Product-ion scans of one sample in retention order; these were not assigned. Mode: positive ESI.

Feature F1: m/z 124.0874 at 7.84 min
m=124.0555 i=19, m=124.0877 i=100

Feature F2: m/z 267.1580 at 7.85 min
m=123.0390 i=13, m=155.1061 i=7, m=179.1414 i=10, m=235.1992 i=2, m=243.0768 i=9, m=249.1390 i=7, m=249.1893 i=9, m=251.1640 i=7, m=251.1817 i=6, m=251.2466 i=4, m=265.1257 i=6, m=265.2177 i=13, m=267.1551 i=100

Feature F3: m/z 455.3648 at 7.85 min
m=125.0967 i=24, m=145.0834 i=18, m=149.1349 i=16, m=191.1308 i=19, m=191.1774 i=38, m=227.0977 i=17, m=281.2261 i=19, m=291.1193 i=18, m=412.3682 i=26, m=436.3321 i=24, m=436.3556 i=19, m=453.2859 i=18, m=453.3312 i=22, m=455.3716 i=100

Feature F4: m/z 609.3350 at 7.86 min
m=117.0939 i=51, m=163.1489 i=51, m=245.0042 i=45, m=297.2525 i=57, m=309.2758 i=55, m=365.1222 i=51, m=383.3193 i=58, m=423.1427 i=47, m=479.2519 i=60, m=553.2393 i=100, m=553.2845 i=53, m=554.2504 i=66, m=607.3909 i=88, m=607.4521 i=49

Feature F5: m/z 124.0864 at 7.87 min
m=123.9538 i=12, m=124.0860 i=100, m=124.1221 i=6, m=124.3781 i=4, m=124.4479 i=7, m=124.4837 i=4, m=124.5048 i=5

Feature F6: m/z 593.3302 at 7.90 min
m=102.0669 i=10, m=133.0848 i=16, m=169.1303 i=17, m=177.1078 i=9, m=275.1656 i=11, m=279.2294 i=19, m=297.2721 i=10, m=365.1758 i=9, m=426.0983 i=9, m=537.2627 i=24, m=591.2884 i=18, m=591.4160 i=21, m=591.4637 i=14, m=593.3245 i=100

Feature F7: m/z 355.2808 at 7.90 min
m=121.1044 i=20, m=153.0261 i=15, m=185.1494 i=13, m=203.1233 i=18, m=261.2240 i=11, m=269.2480 i=11, m=301.2747 i=21, m=313.2934 i=10, m=321.2557 i=14, m=333.2977 i=12, m=335.3236 i=16, m=349.3127 i=11, m=353.2699 i=18, m=355.2769 i=100

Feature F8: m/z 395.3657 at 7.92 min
m=91.0570 i=70, m=105.0730 i=46, m=121.1046 i=39, m=123.1169 i=63, m=159.1043 i=100, m=185.0914 i=43, m=201.1656 i=39, m=215.1792 i=50, m=221.2269 i=49, m=235.1408 i=54, m=255.2041 i=54, m=353.2923 i=48, m=393.2070 i=48, m=393.3439 i=49

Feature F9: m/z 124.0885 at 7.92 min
m=123.0930 i=14, m=123.1125 i=17, m=124.0892 i=100

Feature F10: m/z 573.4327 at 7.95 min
m=195.0974 i=31, m=233.0829 i=24, m=257.0367 i=66, m=262.1111 i=28, m=267.2348 i=25, m=313.0853 i=61, m=337.1041 i=91, m=365.1292 i=41, m=397.2129 i=32, m=429.3792 i=33, m=499.2958 i=29, m=554.3802 i=27, m=571.3505 i=27, m=571.3962 i=100

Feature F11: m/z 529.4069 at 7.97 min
m=151.0969 i=9, m=161.0616 i=7, m=176.1465 i=8, m=207.0685 i=8, m=248.1388 i=9, m=251.0431 i=13, m=271.1639 i=11, m=298.2188 i=7, m=350.1902 i=10, m=407.3024 i=7, m=436.2675 i=8, m=510.4223 i=9, m=527.3548 i=30, m=529.3995 i=100

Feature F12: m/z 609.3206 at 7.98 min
m=233.0885 i=6, m=267.1590 i=6, m=267.2056 i=6, m=292.1892 i=6, m=479.1891 i=7, m=497.2099 i=9, m=498.1976 i=9, m=551.2644 i=7, m=551.2910 i=9, m=553.2669 i=15, m=554.2598 i=6, m=607.2701 i=17, m=607.3467 i=52, m=609.3268 i=100

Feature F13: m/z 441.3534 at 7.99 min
m=121.1004 i=6, m=164.0644 i=7, m=173.1269 i=6, m=186.1404 i=8, m=233.0838 i=8, m=285.1796 i=6, m=380.3321 i=6, m=421.3768 i=6, m=423.3321 i=8, m=423.4525 i=6, m=425.3427 i=21, m=426.3375 i=7, m=439.3168 i=15, m=441.3488 i=100

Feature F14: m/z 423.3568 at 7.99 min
m=124.1221 i=21, m=180.9923 i=38, m=193.1923 i=22, m=199.0089 i=22, m=229.1957 i=30, m=233.1995 i=21, m=293.1174 i=22, m=315.2430 i=22, m=367.1874 i=28, m=403.2557 i=23, m=405.3703 i=25, m=421.2999 i=37, m=421.3249 i=32, m=423.3622 i=100

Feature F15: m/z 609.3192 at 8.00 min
m=165.1155 i=6, m=169.1208 i=7, m=177.1289 i=9, m=203.1761 i=6, m=238.9375 i=8, m=259.1676 i=12, m=288.1818 i=8, m=311.0383 i=7, m=468.0627 i=9, m=505.2121 i=6, m=551.2322 i=9, m=607.2010 i=7, m=607.3422 i=100, m=609.3200 i=54

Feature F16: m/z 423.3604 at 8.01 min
m=89.0631 i=38, m=169.0797 i=38, m=179.1776 i=33, m=180.9943 i=79, m=183.1229 i=43, m=187.1273 i=35, m=189.1676 i=58, m=201.1733 i=43, m=215.1818 i=37, m=243.1793 i=38, m=243.2106 i=66, m=279.2033 i=33, m=421.3109 i=45, m=423.3547 i=100

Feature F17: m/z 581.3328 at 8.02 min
m=128.0775 i=26, m=161.1286 i=53, m=180.9724 i=37, m=209.0672 i=26, m=220.9959 i=52, m=237.0300 i=24, m=237.2328 i=40, m=244.9904 i=26, m=267.1373 i=52, m=268.1685 i=23, m=353.1898 i=26, m=377.3094 i=27, m=579.3899 i=33, m=581.3271 i=100

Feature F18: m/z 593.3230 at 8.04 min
m=125.0664 i=56, m=163.0802 i=61, m=227.1383 i=80, m=265.1274 i=60, m=291.2004 i=53, m=296.1779 i=51, m=311.2865 i=55, m=399.3246 i=57, m=463.2986 i=100, m=465.2019 i=53, m=537.2335 i=54, m=575.4034 i=58, m=578.4313 i=63, m=591.4119 i=67

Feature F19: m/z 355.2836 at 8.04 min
m=133.0874 i=40, m=162.1374 i=28, m=165.1246 i=38, m=169.1281 i=25, m=197.0579 i=23, m=222.0420 i=30, m=237.2301 i=26, m=251.2190 i=20, m=252.2435 i=31, m=279.2240 i=39, m=313.3037 i=25, m=331.2972 i=43, m=333.3034 i=21, m=353.2988 i=100

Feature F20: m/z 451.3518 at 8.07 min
m=99.0785 i=65, m=107.0714 i=68, m=157.1057 i=56, m=185.0823 i=75, m=187.1396 i=74, m=203.1822 i=79, m=231.1323 i=56, m=233.1011 i=61, m=253.1890 i=96, m=261.1820 i=99, m=338.9648 i=64, m=416.3256 i=76, m=437.3619 i=71, m=449.3030 i=100

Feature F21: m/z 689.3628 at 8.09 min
m=215.0145 i=9, m=321.1338 i=16, m=371.2328 i=6, m=395.2007 i=7, m=423.1937 i=9, m=441.2105 i=8, m=479.2641 i=38, m=480.2611 i=10, m=497.2598 i=19, m=498.2589 i=8, m=505.3419 i=7, m=633.2706 i=9, m=687.4952 i=9, m=689.3646 i=100

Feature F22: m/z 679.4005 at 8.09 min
m=117.0861 i=31, m=175.1318 i=29, m=183.1277 i=14, m=233.1696 i=18, m=251.1830 i=22, m=311.2461 i=15, m=337.0850 i=23, m=363.2317 i=17, m=365.0999 i=21, m=365.1368 i=75, m=367.2907 i=15, m=445.2207 i=14, m=677.3876 i=44, m=679.3990 i=100

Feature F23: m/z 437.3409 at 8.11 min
m=97.0879 i=2, m=99.0003 i=3, m=145.1019 i=2, m=174.1174 i=3, m=199.1507 i=3, m=227.1506 i=4, m=267.2657 i=2, m=295.2052 i=3, m=395.2681 i=2, m=407.2788 i=3, m=417.3397 i=2, m=421.3701 i=4, m=435.2637 i=2, m=437.3427 i=100

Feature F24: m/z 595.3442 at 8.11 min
m=129.0682 i=4, m=191.1449 i=5, m=202.1347 i=5, m=295.1974 i=4, m=335.2882 i=4, m=436.3499 i=4, m=437.3004 i=6, m=486.3249 i=4, m=539.2861 i=7, m=559.3727 i=5, m=592.2798 i=4, m=592.4175 i=4, m=593.3375 i=4, m=595.3405 i=100

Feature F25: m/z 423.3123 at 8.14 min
m=95.0757 i=44, m=119.0832 i=43, m=180.9702 i=59, m=180.9887 i=52, m=198.9951 i=46, m=205.1949 i=39, m=207.1745 i=46, m=213.1575 i=40, m=217.1822 i=53, m=237.0577 i=49, m=267.2174 i=46, m=271.2353 i=68, m=351.2495 i=41, m=421.3398 i=100

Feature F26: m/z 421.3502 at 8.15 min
m=81.0703 i=45, m=119.0839 i=55, m=163.1521 i=100, m=177.1672 i=85, m=178.1200 i=47, m=180.9956 i=78, m=221.1199 i=57, m=237.0527 i=68, m=243.1939 i=100, m=251.0410 i=45, m=293.1171 i=55, m=351.2786 i=56, m=379.2822 i=50, m=405.3484 i=48

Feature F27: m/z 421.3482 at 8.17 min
m=137.1303 i=10, m=161.1433 i=10, m=180.9937 i=25, m=187.1544 i=12, m=205.1658 i=10, m=231.2130 i=14, m=237.0428 i=14, m=240.2723 i=10, m=255.2078 i=11, m=283.2411 i=13, m=307.2161 i=10, m=326.2561 i=14, m=349.1638 i=10, m=421.3431 i=100

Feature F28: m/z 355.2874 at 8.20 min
m=111.1023 i=100, m=135.0855 i=90, m=149.1300 i=57, m=169.1306 i=51, m=183.1304 i=66, m=310.3125 i=75, m=314.8457 i=26, m=331.2807 i=84, m=331.3119 i=48, m=332.2731 i=54, m=333.2950 i=68, m=353.2261 i=60, m=353.2734 i=43, m=353.3289 i=41

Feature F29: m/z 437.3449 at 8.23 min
m=95.0845 i=11, m=137.0515 i=11, m=161.1297 i=13, m=185.1426 i=11, m=191.1423 i=10, m=215.1837 i=12, m=221.1938 i=14, m=273.1560 i=10, m=295.1871 i=11, m=337.0946 i=9, m=419.3416 i=18, m=419.3759 i=12, m=435.3054 i=10, m=437.3483 i=100

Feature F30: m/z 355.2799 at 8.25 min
m=95.0867 i=23, m=155.1404 i=13, m=159.1264 i=13, m=281.2366 i=15, m=285.1326 i=17, m=299.2536 i=15, m=300.2320 i=13, m=300.2552 i=12, m=313.2999 i=12, m=328.3229 i=13, m=331.2519 i=21, m=332.2890 i=14, m=353.2750 i=13, m=355.2806 i=100

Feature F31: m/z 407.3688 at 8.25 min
m=123.1132 i=14, m=150.1355 i=14, m=173.1293 i=17, m=175.1521 i=20, m=179.1053 i=16, m=196.1311 i=17, m=201.1634 i=15, m=211.0436 i=13, m=212.1594 i=19, m=217.2031 i=13, m=218.1792 i=17, m=258.2115 i=15, m=405.2978 i=13, m=407.3652 i=100

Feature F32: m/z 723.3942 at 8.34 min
m=175.1339 i=6, m=331.1902 i=6, m=331.2361 i=5, m=337.1078 i=6, m=415.3513 i=7, m=465.1461 i=5, m=465.2109 i=5, m=521.2800 i=6, m=556.2099 i=5, m=593.3165 i=5, m=667.2921 i=9, m=667.3089 i=9, m=721.5102 i=6, m=723.3910 i=100

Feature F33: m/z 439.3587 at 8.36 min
m=124.0593 i=55, m=162.1412 i=65, m=177.1293 i=58, m=187.1521 i=66, m=205.1541 i=66, m=219.1777 i=56, m=219.2159 i=55, m=233.1493 i=93, m=259.2300 i=52, m=396.3206 i=52, m=421.3044 i=74, m=421.3467 i=79, m=437.2874 i=96, m=437.3387 i=100

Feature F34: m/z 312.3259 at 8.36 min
m=95.0755 i=6, m=97.1016 i=10, m=113.1389 i=5, m=171.1157 i=7, m=187.9704 i=2, m=214.1897 i=11, m=215.1775 i=5, m=238.1069 i=5, m=248.1327 i=5, m=274.8451 i=10, m=293.1781 i=9, m=293.2193 i=7, m=293.2801 i=6, m=312.3259 i=100

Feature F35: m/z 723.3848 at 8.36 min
m=95.0883 i=71, m=175.1556 i=74, m=186.1295 i=99, m=331.2071 i=100, m=481.2591 i=85, m=505.3255 i=92, m=521.2783 i=90, m=556.2152 i=79, m=561.3590 i=72, m=565.3536 i=73, m=628.3264 i=94, m=667.2973 i=79, m=667.3565 i=84, m=721.4097 i=79

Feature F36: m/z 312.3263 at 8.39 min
m=131.0860 i=61, m=149.0643 i=41, m=151.1125 i=53, m=164.1133 i=63, m=177.1682 i=18, m=193.1499 i=22, m=219.0473 i=17, m=237.1508 i=82, m=293.2034 i=100

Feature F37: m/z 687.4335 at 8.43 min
m=225.0397 i=26, m=248.9979 i=15, m=251.0185 i=18, m=294.9984 i=17, m=297.0236 i=100, m=315.0309 i=46, m=316.0377 i=13, m=371.1006 i=14, m=425.0972 i=11, m=425.1432 i=12, m=427.1511 i=22, m=483.2121 i=25, m=613.3467 i=25, m=614.3563 i=16

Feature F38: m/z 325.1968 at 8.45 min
m=139.1064 i=7, m=156.9808 i=6, m=159.0807 i=5, m=173.0973 i=6, m=251.0349 i=7, m=267.2315 i=6, m=269.1211 i=5, m=289.2918 i=7, m=325.1962 i=100

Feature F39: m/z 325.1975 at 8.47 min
m=173.1338 i=11, m=218.0361 i=13, m=253.9633 i=4, m=269.1237 i=14, m=285.2708 i=7, m=311.0274 i=4, m=323.1996 i=17, m=325.1964 i=100

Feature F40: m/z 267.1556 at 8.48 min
m=98.9813 i=13, m=231.1898 i=9, m=251.1998 i=12, m=267.1537 i=100

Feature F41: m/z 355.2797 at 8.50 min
m=123.0770 i=9, m=125.1187 i=11, m=125.1363 i=17, m=201.1130 i=8, m=217.1867 i=11, m=229.1902 i=11, m=231.1295 i=12, m=283.2301 i=9, m=298.2701 i=12, m=335.2375 i=12, m=337.3324 i=13, m=353.1902 i=9, m=353.2769 i=10, m=355.2744 i=100

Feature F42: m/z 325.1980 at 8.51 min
m=95.0886 i=2, m=203.1362 i=3, m=227.0434 i=6, m=265.2368 i=4, m=269.1158 i=2, m=271.2487 i=5, m=307.2374 i=4, m=322.7666 i=2, m=323.1170 i=4, m=323.1936 i=4, m=325.1933 i=100

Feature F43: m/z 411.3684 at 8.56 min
m=125.0860 i=41, m=131.0475 i=44, m=145.0985 i=65, m=148.0549 i=47, m=175.1186 i=56, m=183.1173 i=71, m=200.1338 i=43, m=203.0711 i=47, m=235.2355 i=50, m=253.1301 i=58, m=393.3169 i=47, m=394.3661 i=100, m=409.2446 i=84, m=409.3233 i=65

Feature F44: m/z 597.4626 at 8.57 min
m=121.0927 i=8, m=147.1215 i=7, m=165.1211 i=9, m=220.1446 i=8, m=243.2259 i=8, m=263.0292 i=9, m=285.2415 i=8, m=297.2584 i=9, m=311.3161 i=8, m=405.3415 i=9, m=423.3595 i=100, m=424.3654 i=20, m=425.3675 i=13, m=579.4946 i=11

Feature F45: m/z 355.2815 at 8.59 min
m=183.1435 i=13, m=192.7884 i=5, m=245.2202 i=12, m=285.2170 i=9, m=295.1606 i=17, m=335.3699 i=11, m=337.3473 i=7, m=353.2751 i=30, m=353.3216 i=15, m=355.2825 i=100

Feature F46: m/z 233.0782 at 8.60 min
m=161.1311 i=3, m=233.0772 i=100

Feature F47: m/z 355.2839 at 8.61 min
m=111.1214 i=12, m=186.1224 i=4, m=191.1436 i=21, m=236.1136 i=11, m=263.2321 i=10, m=309.1428 i=17, m=330.0572 i=9, m=331.3062 i=12, m=353.2580 i=14, m=353.2825 i=14, m=353.3298 i=8, m=355.2840 i=100

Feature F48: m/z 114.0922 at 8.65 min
m=114.0369 i=35, m=114.0638 i=21, m=114.0770 i=23, m=114.0955 i=100, m=114.1151 i=14

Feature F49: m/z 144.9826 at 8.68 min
m=121.9453 i=14, m=121.9621 i=36, m=123.8425 i=5, m=144.9804 i=100

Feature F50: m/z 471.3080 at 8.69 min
m=109.0950 i=8, m=109.1045 i=8, m=151.1455 i=12, m=227.1696 i=8, m=233.0800 i=8, m=267.3209 i=8, m=297.2763 i=8, m=433.4220 i=7, m=453.3498 i=12, m=455.3858 i=7, m=468.3871 i=8, m=469.3554 i=16, m=469.3881 i=11, m=471.3076 i=100

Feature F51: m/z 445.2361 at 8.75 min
m=157.1236 i=38, m=161.0976 i=58, m=165.0825 i=48, m=179.1829 i=38, m=191.1801 i=45, m=229.1549 i=60, m=233.0687 i=46, m=315.0997 i=84, m=316.0518 i=61, m=395.3333 i=46, m=404.3460 i=45, m=443.2366 i=55, m=443.3295 i=100, m=443.3769 i=63

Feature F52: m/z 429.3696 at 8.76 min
m=107.0912 i=38, m=177.1267 i=35, m=253.1695 i=67, m=295.2057 i=36, m=295.2260 i=38, m=315.2945 i=38, m=393.3581 i=39, m=410.3469 i=100, m=411.3177 i=59, m=411.3532 i=71, m=412.3600 i=82, m=413.3539 i=44, m=427.3456 i=79, m=427.3678 i=84

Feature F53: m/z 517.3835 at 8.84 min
m=111.1065 i=35, m=165.1432 i=48, m=205.1367 i=52, m=233.0793 i=34, m=233.1132 i=61, m=235.1343 i=100, m=266.9976 i=25, m=279.2214 i=32, m=416.2432 i=39, m=497.4186 i=21, m=514.3428 i=28, m=515.2572 i=25, m=515.3022 i=32, m=515.3906 i=35

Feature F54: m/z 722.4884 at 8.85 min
m=327.0748 i=36, m=383.1469 i=27, m=439.2079 i=64, m=495.2701 i=44, m=496.2760 i=26, m=551.3173 i=38, m=552.3196 i=19, m=607.3914 i=33, m=608.3913 i=21, m=663.3524 i=19, m=663.4581 i=100, m=664.4597 i=24, m=665.4423 i=19, m=685.4278 i=36

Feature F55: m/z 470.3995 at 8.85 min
m=84.0907 i=14, m=95.0403 i=16, m=133.0907 i=17, m=149.0972 i=16, m=213.1423 i=18, m=219.1787 i=15, m=243.1832 i=25, m=261.0863 i=15, m=393.3344 i=20, m=411.3324 i=19, m=412.3733 i=19, m=429.3698 i=100, m=430.3610 i=19, m=430.3824 i=31

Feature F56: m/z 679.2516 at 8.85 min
m=135.0836 i=7, m=327.0644 i=9, m=337.1031 i=24, m=338.1069 i=18, m=365.1341 i=100, m=366.1360 i=11, m=383.1376 i=11, m=439.1995 i=21, m=495.2803 i=8, m=551.3383 i=8, m=663.3566 i=8, m=663.4017 i=12, m=663.4511 i=8, m=664.4321 i=8

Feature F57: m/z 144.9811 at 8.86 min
m=121.9253 i=12, m=121.9645 i=77, m=123.9703 i=13, m=144.9837 i=100

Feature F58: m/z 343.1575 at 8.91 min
m=105.0304 i=28, m=163.0450 i=23, m=163.0757 i=100, m=164.0763 i=42, m=201.1322 i=7, m=245.2273 i=8, m=306.7954 i=10, m=340.3674 i=5, m=341.2116 i=13, m=341.2689 i=13, m=341.3578 i=68

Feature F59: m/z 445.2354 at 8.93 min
m=205.1587 i=21, m=230.1170 i=24, m=258.9986 i=28, m=259.0298 i=14, m=295.1336 i=20, m=304.2287 i=15, m=316.0918 i=14, m=350.2815 i=17, m=360.0060 i=17, m=428.6835 i=12, m=429.2859 i=31, m=443.2622 i=17, m=443.3106 i=98, m=445.2390 i=100

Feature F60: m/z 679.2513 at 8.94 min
m=133.0797 i=8, m=308.1927 i=6, m=337.0474 i=7, m=337.1041 i=38, m=338.1067 i=6, m=365.1284 i=100, m=366.1004 i=10, m=366.1500 i=11, m=379.2435 i=6, m=409.3432 i=6, m=413.2534 i=6, m=607.3163 i=9, m=675.4872 i=11, m=677.3862 i=6

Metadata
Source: Homo sapiens
Instrument: maXis
Study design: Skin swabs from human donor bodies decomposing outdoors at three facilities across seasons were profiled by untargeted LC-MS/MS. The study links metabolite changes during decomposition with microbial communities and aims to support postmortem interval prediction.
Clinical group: deceased
Method: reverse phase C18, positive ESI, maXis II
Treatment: decomposition of donor body outdoors
Material: skin swab
Extract: 80% methanol
Title: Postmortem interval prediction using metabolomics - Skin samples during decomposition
